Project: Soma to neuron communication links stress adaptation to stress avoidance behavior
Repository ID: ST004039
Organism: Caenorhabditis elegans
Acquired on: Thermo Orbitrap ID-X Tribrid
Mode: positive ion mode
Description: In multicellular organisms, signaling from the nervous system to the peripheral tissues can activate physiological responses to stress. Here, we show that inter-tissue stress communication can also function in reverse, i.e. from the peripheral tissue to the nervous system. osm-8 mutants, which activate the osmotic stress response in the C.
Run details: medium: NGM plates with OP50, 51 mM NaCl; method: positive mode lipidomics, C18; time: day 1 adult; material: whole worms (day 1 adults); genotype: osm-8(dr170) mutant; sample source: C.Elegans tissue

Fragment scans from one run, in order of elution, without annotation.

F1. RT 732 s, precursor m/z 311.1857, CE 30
51.2503 879
55.3106 914
57.6400 844
69.0691 954
98.9954 999

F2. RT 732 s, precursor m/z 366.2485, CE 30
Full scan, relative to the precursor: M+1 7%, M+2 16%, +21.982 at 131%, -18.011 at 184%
53.5929 768
54.7385 858
64.4883 855
81.3651 899
99.5617 832
163.9497 999
184.1290 792

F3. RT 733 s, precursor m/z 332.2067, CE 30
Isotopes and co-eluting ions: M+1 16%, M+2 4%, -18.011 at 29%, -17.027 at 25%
66.0585 691
70.0958 782
88.1119 999
88.9838 860
113.0590 775
151.9677 750
169.0859 877
196.1671 731

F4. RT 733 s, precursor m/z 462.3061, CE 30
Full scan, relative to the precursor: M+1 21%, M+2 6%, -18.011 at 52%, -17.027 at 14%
59.0605 441
65.0393 369
88.1121 999
102.1270 890
168.0105 382
169.0863 434

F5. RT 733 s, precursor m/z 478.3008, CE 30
59.0604 99
60.2912 86
85.1445 76
88.1118 999
103.1469 90
120.6734 79
179.1075 98

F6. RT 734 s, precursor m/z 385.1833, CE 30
88.1119 606
97.0644 999
109.0646 743
146.1077 478
206.7689 535
219.7855 538

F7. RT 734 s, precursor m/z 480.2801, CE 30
51.7995 759
59.0605 999
65.0166 744
74.6242 881
79.4803 693
88.1118 959
110.2780 715
210.5633 905
212.4677 769

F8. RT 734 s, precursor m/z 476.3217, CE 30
55.8510 628
56.4399 569
57.2438 536
88.1119 999
154.6650 604
175.3304 601
447.1854 631

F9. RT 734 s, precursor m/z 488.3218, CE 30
59.8326 276
88.1121 999
390.2310 262

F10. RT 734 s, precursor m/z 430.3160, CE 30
59.0602 341
88.1120 999
102.1275 307
109.0997 332
149.0403 319
153.0901 291
220.9428 257
251.2845 292
298.0871 267
323.8510 284

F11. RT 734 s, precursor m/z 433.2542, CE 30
59.0604 999
88.1119 486
203.9225 318
403.2904 423

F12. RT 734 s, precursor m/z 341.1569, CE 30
51.8749 837
59.0620 847
71.3359 881
75.8674 896
78.7026 764
78.7439 999
107.9701 833
109.6736 820
156.7165 825

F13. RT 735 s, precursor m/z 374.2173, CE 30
59.9511 261
74.0961 372
88.1121 999
353.4059 298

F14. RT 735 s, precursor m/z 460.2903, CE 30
88.1120 885
119.0855 609
131.0689 295
159.0654 999
210.8148 299
375.4464 363
377.7456 344
383.3141 501

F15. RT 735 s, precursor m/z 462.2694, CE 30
59.0603 419
88.1121 999
102.1274 703
118.1117 319

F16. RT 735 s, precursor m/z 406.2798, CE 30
59.0238 516
59.0604 712
63.9639 539
88.1121 999
138.8488 498
167.8507 526
238.9055 540
308.1073 515
338.1386 544

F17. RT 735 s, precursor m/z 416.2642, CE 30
74.0965 598
88.1118 999
102.1273 483
108.0824 438
363.7035 518
407.7727 440

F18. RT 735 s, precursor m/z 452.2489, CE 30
53.4026 770
53.8264 912
55.2134 823
62.9148 957
72.1590 834
93.4356 859
171.8220 999
204.2922 920
431.6338 860

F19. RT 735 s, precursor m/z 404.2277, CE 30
59.0605 554
63.0451 315
88.1120 999
90.0869 338

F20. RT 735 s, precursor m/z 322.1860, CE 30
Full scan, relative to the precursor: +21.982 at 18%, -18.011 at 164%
55.0325 824
81.0481 930
82.0315 813
86.9524 821
97.0653 907
109.0536 903
126.1456 971
130.9694 832
145.9117 999
145.9478 840
170.0230 899
185.1893 804
192.9328 932
202.8880 896
247.3111 908
257.2565 825
264.7349 971
285.7991 899

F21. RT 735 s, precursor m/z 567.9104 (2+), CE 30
123.1164 288
248.4737 244
311.2935 242
359.7281 234
367.3137 270
368.3526 999
424.5623 271
461.4734 247
467.8590 670
468.3659 337
485.2749 246
567.9142 633
693.4283 251

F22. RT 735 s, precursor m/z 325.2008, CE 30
55.3276 999
57.0530 766
63.2884 741
66.2452 713
67.4271 713
69.5636 780
104.8257 780
161.0477 852

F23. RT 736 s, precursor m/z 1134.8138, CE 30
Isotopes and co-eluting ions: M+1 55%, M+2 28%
185.2005 298
284.1851 862
285.1812 391
368.3533 848
485.2807 496
1134.8066 999

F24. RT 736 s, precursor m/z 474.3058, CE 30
54.8426 480
58.5692 471
74.8685 509
88.1120 999
92.6631 661
143.1414 506
192.3865 528
195.7285 648

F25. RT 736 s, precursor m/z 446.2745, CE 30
88.1120 999
102.1274 295
204.0308 215
344.8454 292

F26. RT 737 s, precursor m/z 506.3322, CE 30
62.8264 354
67.3434 321
88.1120 999
101.8370 353
150.6813 356
159.2265 355
306.6538 435
391.2970 337

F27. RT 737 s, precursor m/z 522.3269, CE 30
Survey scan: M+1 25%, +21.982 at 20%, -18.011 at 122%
65.4921 879
99.0440 999
177.0685 805
192.7473 867
289.3763 829

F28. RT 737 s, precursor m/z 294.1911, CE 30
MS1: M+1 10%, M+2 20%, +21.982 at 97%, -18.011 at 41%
77.2794 999
79.5559 855
256.9952 886

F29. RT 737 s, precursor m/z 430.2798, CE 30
88.1122 999
222.1700 341
305.0870 365
332.8731 371

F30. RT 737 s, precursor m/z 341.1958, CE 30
252.1890 819
284.0479 833
322.3846 999
332.2011 664

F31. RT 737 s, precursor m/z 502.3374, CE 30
79.0758 390
88.1120 999
97.9908 377
109.1397 359
145.1190 376
154.1995 408
313.1615 369
341.7710 349
441.1965 345

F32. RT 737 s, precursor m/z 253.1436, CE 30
109.1144 976
146.0930 993
195.1001 999
211.0714 938

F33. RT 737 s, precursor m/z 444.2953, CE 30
84.0748 617
88.1119 999
102.1274 639
269.0338 568
317.3185 710
327.9972 577

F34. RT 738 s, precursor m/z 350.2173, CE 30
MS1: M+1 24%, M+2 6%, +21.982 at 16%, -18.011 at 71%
53.4891 688
63.6909 704
66.4913 669
70.2302 698
94.6404 667
115.2286 838
127.5417 779
187.4645 768
252.4604 999

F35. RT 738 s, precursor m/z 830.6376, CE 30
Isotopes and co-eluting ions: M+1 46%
184.0731 999
772.5807 72

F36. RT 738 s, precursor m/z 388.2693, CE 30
88.1122 999
93.8904 348
133.7221 310
329.5796 306

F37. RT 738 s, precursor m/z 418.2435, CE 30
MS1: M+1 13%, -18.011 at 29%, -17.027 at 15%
59.0602 590
88.1119 999
129.7295 599
153.3726 564
215.0910 610

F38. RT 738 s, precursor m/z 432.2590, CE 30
88.1120 999
201.0424 417
286.1763 310
336.7985 305
405.1922 354

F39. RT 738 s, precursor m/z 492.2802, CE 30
56.0514 605
88.1123 999
101.0595 718
102.1272 849
168.9258 695
338.0565 631

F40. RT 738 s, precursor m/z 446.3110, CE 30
59.0604 397
88.0526 340
88.1121 999
103.8927 334
132.0397 342
159.9937 400
265.8110 358
376.2088 372

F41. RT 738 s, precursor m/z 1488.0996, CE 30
184.0731 999
185.0773 58
772.5852 58
773.5854 46

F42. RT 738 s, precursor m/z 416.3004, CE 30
88.1121 999
102.1278 577
183.1761 491
186.1534 641
207.0348 559

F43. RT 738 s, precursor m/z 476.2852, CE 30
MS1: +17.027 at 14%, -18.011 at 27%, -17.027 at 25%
58.9543 929
61.4579 958
184.5042 784
248.4029 904
253.2640 985
283.5764 999

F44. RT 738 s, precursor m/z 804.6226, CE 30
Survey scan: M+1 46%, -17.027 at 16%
183.2380 53
184.0733 999
494.2794 63
618.5515 70

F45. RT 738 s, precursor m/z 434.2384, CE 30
99.0440 999
129.9187 813
151.1507 878
259.8686 886
345.8729 917
423.4102 898

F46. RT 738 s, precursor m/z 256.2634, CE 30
107.9038 244
194.1077 248
256.2636 999

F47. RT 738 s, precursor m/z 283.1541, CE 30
55.7664 884
61.7192 837
66.9630 939
72.7474 999
80.6018 874
88.6352 972
89.1794 912
111.5095 842

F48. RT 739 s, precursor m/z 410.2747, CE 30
61.0035 921
130.8511 811
255.9258 838
295.9589 999
335.2015 983

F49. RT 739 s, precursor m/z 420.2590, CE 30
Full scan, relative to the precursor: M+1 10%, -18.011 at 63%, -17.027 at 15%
52.2632 780
72.7395 999
276.4693 770
278.3549 853

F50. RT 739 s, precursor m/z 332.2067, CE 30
59.5599 751
96.6606 745
116.9964 999
123.5255 900
145.6600 804
179.9915 940

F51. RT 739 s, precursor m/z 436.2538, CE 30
89.0408 266
135.0555 250
138.1060 300
149.0233 999
160.1247 240
281.3330 243

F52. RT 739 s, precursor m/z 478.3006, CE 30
61.4813 197
88.1120 999
115.4205 213
287.8041 219
396.7671 216

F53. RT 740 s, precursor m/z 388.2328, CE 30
68.8997 479
88.1119 999
102.1276 564
120.9345 537
294.0108 542
300.2877 541
309.7111 554

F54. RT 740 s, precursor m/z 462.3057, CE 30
64.4285 430
88.1121 999
97.0655 482
219.2143 514

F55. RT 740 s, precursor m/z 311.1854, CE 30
58.0508 794
66.0256 871
96.3500 922
132.7385 882
164.5645 999

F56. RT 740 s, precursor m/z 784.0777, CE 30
86.0964 48
146.9818 65
184.0731 999
611.5016 26

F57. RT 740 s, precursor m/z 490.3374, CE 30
58.5300 804
62.6508 844
71.7666 826
92.7592 899
103.9656 835
149.4273 999
215.2098 889

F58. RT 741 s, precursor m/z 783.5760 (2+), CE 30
184.0730 999
185.0768 21
490.3304 33
504.3444 43
589.5179 45
611.4966 96
612.5035 32
735.5004 88
736.4983 31
772.5887 43
794.5662 107
795.5736 56

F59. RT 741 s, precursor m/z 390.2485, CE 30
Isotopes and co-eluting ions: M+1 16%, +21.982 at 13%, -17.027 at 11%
61.1280 122
62.2566 138
77.0567 179
149.0228 999
158.0174 128
171.4927 120
179.2906 145

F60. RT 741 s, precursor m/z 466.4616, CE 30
57.9221 269
176.0161 292
386.9840 259
437.4302 290
466.4604 999

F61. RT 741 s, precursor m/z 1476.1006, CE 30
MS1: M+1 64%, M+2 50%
184.0732 999
772.5827 73
906.3358 55
952.5424 51

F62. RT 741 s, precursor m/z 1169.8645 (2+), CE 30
184.0732 999
185.0784 36
198.0886 43
490.3291 67
504.3452 107
589.5170 93
611.5007 148
612.5082 89
735.4888 152
736.4979 114
772.5872 150
773.5892 72
794.5654 327
795.5748 118
1035.7253 35
1169.8549 47
1238.7659 34
2129.1746 33

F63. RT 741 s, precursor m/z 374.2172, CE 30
53.1661 895
223.2528 999
280.9702 798
313.3832 983

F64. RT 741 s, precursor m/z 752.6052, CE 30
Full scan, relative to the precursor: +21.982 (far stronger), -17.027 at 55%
86.0971 26
184.0732 999

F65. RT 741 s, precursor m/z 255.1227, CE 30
202.8498 960
244.6682 999

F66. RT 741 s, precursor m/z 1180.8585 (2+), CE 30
186.9357 44
202.4625 38
456.3951 39
483.1052 49
589.5210 219
590.5240 54
611.5008 575
612.4991 213
735.4937 635
736.4887 234
737.5182 62
774.1183 44
794.5660 999
795.5682 471
796.5629 55
803.6907 48
1272.7000 47
1299.9871 53

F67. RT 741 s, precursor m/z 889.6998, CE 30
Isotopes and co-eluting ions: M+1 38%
184.0730 999
243.9224 40
300.0142 88
301.0133 135
302.0120 81
319.9538 36
490.3308 62
491.3308 46
504.3456 143
505.3484 48
772.5818 83

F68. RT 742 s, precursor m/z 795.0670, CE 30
86.0962 210
95.0851 32
146.9816 999
147.9852 21
467.2529 34
589.5185 239
590.5221 108
611.5002 491
612.5034 213
735.4924 262
736.4962 126

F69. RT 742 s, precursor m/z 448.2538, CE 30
88.1119 999
97.0644 433
150.9498 461
179.0907 440

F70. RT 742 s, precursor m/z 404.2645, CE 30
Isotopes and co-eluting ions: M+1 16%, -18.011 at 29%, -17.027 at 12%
66.9780 801
69.0750 871
87.8876 897
223.9451 881
324.7352 999

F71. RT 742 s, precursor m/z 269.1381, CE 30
54.1874 805
55.5668 860
57.6882 848
60.3651 782
97.6397 814
100.6289 835
137.2957 999
168.1613 916
212.5631 946

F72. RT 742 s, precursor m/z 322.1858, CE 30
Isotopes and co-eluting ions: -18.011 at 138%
94.8223 999
119.6592 815
150.3512 797

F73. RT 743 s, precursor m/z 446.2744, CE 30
88.1119 999
146.8957 641
206.1221 640
434.2072 597

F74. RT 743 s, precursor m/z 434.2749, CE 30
88.1120 999
93.9302 683
97.0641 699
133.9914 736
